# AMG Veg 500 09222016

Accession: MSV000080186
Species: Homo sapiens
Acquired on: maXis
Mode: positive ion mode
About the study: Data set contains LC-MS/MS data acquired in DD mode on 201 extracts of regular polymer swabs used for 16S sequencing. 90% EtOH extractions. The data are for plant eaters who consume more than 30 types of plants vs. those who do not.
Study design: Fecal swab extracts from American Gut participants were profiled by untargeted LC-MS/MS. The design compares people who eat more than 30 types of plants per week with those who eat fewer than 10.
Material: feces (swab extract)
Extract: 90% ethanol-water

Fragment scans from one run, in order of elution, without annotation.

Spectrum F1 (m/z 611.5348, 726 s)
m/z 109.0743 (9)
m/z 115.0853 (28)
m/z 237.2411 (10)
m/z 301.1127 (8)
m/z 311.2946 (11)
m/z 352.2828 (11)
m/z 370.8126 (9)
m/z 383.3306 (14)
m/z 609.5145 (14)
m/z 611.5391 (100)

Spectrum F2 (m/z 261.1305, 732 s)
m/z 82.0262 (5)
m/z 85.1003 (11)
m/z 150.1031 (8)
m/z 203.8779 (3)
m/z 236.8799 (16)
m/z 259.1187 (17)
m/z 261.1327 (100)

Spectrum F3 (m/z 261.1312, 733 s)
m/z 105.0316 (44)
m/z 107.0553 (67)
m/z 116.9714 (56)
m/z 155.0021 (46)
m/z 175.1199 (59)
m/z 208.8849 (61)
m/z 226.8942 (100)
m/z 250.9025 (52)
m/z 254.9012 (63)
m/z 259.1144 (52)

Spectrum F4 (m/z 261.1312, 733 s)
m/z 122.9513 (7)
m/z 134.9966 (6)
m/z 215.1218 (7)
m/z 221.8741 (5)
m/z 231.9048 (11)
m/z 233.9122 (4)
m/z 236.8815 (8)
m/z 244.1715 (11)
m/z 254.8888 (10)
m/z 261.1297 (100)

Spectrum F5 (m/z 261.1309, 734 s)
m/z 94.0649 (8)
m/z 138.1331 (6)
m/z 155.1400 (7)
m/z 188.1227 (8)
m/z 224.8773 (6)
m/z 231.8932 (3)
m/z 249.9102 (6)
m/z 259.2363 (8)
m/z 261.1314 (100)

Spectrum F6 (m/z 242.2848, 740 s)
m/z 85.1030 (7)
m/z 113.1314 (8)
m/z 121.0661 (7)
m/z 142.9645 (5)
m/z 177.9852 (8)
m/z 200.2040 (12)
m/z 203.8817 (5)
m/z 236.8823 (7)
m/z 237.0935 (8)
m/z 242.2856 (100)

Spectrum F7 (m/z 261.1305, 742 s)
m/z 131.0481 (6)
m/z 186.8703 (5)
m/z 199.9165 (8)
m/z 261.1302 (100)

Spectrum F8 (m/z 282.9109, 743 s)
m/z 85.0954 (20)
m/z 97.1039 (21)
m/z 111.1140 (23)
m/z 208.8810 (32)
m/z 227.2022 (27)
m/z 227.8957 (23)
m/z 231.8987 (47)
m/z 259.8911 (100)
m/z 260.9092 (24)
m/z 281.2163 (25)

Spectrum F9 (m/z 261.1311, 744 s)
m/z 80.9484 (7)
m/z 109.0654 (11)
m/z 113.0568 (7)
m/z 130.0485 (9)
m/z 193.8952 (11)
m/z 208.8870 (7)
m/z 214.8947 (8)
m/z 229.9406 (9)
m/z 232.8967 (10)
m/z 261.1291 (100)

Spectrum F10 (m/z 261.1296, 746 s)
m/z 81.0676 (11)
m/z 135.0007 (5)
m/z 147.0977 (6)
m/z 163.0746 (7)
m/z 207.8635 (7)
m/z 208.8773 (6)
m/z 226.8941 (20)
m/z 249.9144 (6)
m/z 254.8878 (5)
m/z 261.1298 (100)

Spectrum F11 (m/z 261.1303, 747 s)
m/z 113.9652 (11)
m/z 115.8539 (8)
m/z 200.1975 (11)
m/z 213.8568 (9)
m/z 213.8840 (8)
m/z 214.9308 (13)
m/z 219.9345 (10)
m/z 236.8634 (16)
m/z 240.0115 (11)
m/z 261.1283 (100)

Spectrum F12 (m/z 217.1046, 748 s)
m/z 74.9409 (13)
m/z 133.9227 (8)
m/z 151.9369 (16)
m/z 153.0681 (12)
m/z 167.9689 (13)
m/z 175.0067 (15)
m/z 184.0434 (12)
m/z 217.1030 (100)

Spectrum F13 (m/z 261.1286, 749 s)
m/z 95.0837 (41)
m/z 96.0901 (38)
m/z 109.1023 (47)
m/z 174.9822 (43)
m/z 199.1721 (35)
m/z 203.8832 (37)
m/z 236.8830 (100)
m/z 236.9339 (38)
m/z 237.9400 (39)
m/z 254.8963 (48)

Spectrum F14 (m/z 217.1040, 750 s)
m/z 83.0847 (13)
m/z 84.9608 (14)
m/z 133.9389 (10)
m/z 135.9721 (8)
m/z 169.9473 (11)
m/z 171.9422 (10)
m/z 174.9466 (11)
m/z 175.9558 (11)
m/z 198.1426 (11)
m/z 217.1060 (100)

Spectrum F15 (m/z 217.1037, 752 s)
m/z 116.9714 (21)
m/z 133.9306 (19)
m/z 151.9408 (9)
m/z 153.9344 (9)
m/z 164.1112 (12)
m/z 169.9482 (17)
m/z 171.9483 (7)
m/z 174.9534 (7)
m/z 186.0199 (9)
m/z 217.1038 (100)

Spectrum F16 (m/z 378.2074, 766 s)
m/z 129.0664 (39)
m/z 155.0111 (38)
m/z 205.0141 (28)
m/z 258.9265 (32)
m/z 335.1650 (85)
m/z 336.1678 (30)
m/z 342.9141 (28)
m/z 353.1788 (32)
m/z 355.1973 (100)
m/z 356.2115 (28)

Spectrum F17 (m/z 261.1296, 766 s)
m/z 116.0692 (18)
m/z 123.1154 (15)
m/z 157.0678 (13)
m/z 178.9112 (15)
m/z 195.9468 (12)
m/z 220.9076 (11)
m/z 236.9606 (13)
m/z 241.8912 (12)
m/z 254.9554 (12)
m/z 261.1301 (100)

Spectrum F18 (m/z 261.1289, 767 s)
m/z 93.0686 (14)
m/z 143.0481 (13)
m/z 165.0005 (23)
m/z 165.9791 (13)
m/z 168.9265 (13)
m/z 177.1789 (12)
m/z 209.0350 (12)
m/z 214.0154 (12)
m/z 237.9414 (21)
m/z 261.1315 (100)

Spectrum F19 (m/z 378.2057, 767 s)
m/z 146.9901 (14)
m/z 243.0684 (16)
m/z 313.8149 (20)
m/z 333.1560 (16)
m/z 334.8433 (15)
m/z 335.1730 (15)
m/z 336.1585 (16)
m/z 353.1766 (29)
m/z 355.1908 (100)
m/z 356.1904 (24)

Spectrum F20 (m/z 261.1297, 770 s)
m/z 123.1188 (12)
m/z 141.9581 (15)
m/z 175.0422 (11)
m/z 197.9751 (14)
m/z 214.9295 (9)
m/z 219.9440 (14)
m/z 224.8859 (9)
m/z 226.8954 (10)
m/z 238.9298 (10)
m/z 261.1289 (100)

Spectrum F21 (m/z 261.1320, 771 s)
m/z 108.9601 (13)
m/z 123.0028 (14)
m/z 127.8658 (14)
m/z 141.0005 (11)
m/z 196.9141 (16)
m/z 214.9229 (15)
m/z 237.9489 (11)
m/z 242.2064 (10)
m/z 247.1807 (12)
m/z 261.1322 (100)

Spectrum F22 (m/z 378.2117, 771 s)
m/z 146.9776 (17)
m/z 146.9913 (21)
m/z 314.8538 (22)
m/z 332.9281 (17)
m/z 335.1639 (89)
m/z 337.1742 (28)
m/z 345.3358 (15)
m/z 353.1805 (26)
m/z 355.1877 (100)
m/z 356.1961 (25)

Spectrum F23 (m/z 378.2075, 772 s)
m/z 193.0334 (10)
m/z 250.8331 (9)
m/z 315.1555 (9)
m/z 335.1669 (37)
m/z 336.8379 (9)
m/z 336.9582 (11)
m/z 337.1809 (20)
m/z 353.1767 (30)
m/z 355.1892 (100)
m/z 356.1981 (47)

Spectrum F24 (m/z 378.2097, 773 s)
m/z 227.2009 (24)
m/z 237.0548 (12)
m/z 308.8792 (9)
m/z 333.1630 (10)
m/z 335.1665 (45)
m/z 336.1751 (13)
m/z 351.1815 (13)
m/z 353.1724 (22)
m/z 355.1910 (100)
m/z 356.1998 (28)

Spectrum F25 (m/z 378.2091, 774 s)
m/z 227.2023 (9)
m/z 332.8245 (8)
m/z 333.1502 (11)
m/z 335.1667 (35)
m/z 336.1646 (13)
m/z 337.1712 (7)
m/z 354.2039 (7)
m/z 355.1920 (100)
m/z 356.1964 (22)
m/z 357.1945 (11)

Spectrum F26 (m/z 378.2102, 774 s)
m/z 138.9863 (20)
m/z 324.3721 (17)
m/z 334.1534 (16)
m/z 335.1665 (50)
m/z 336.1705 (21)
m/z 337.1843 (20)
m/z 353.1779 (33)
m/z 354.1823 (22)
m/z 355.1949 (100)
m/z 356.1987 (29)
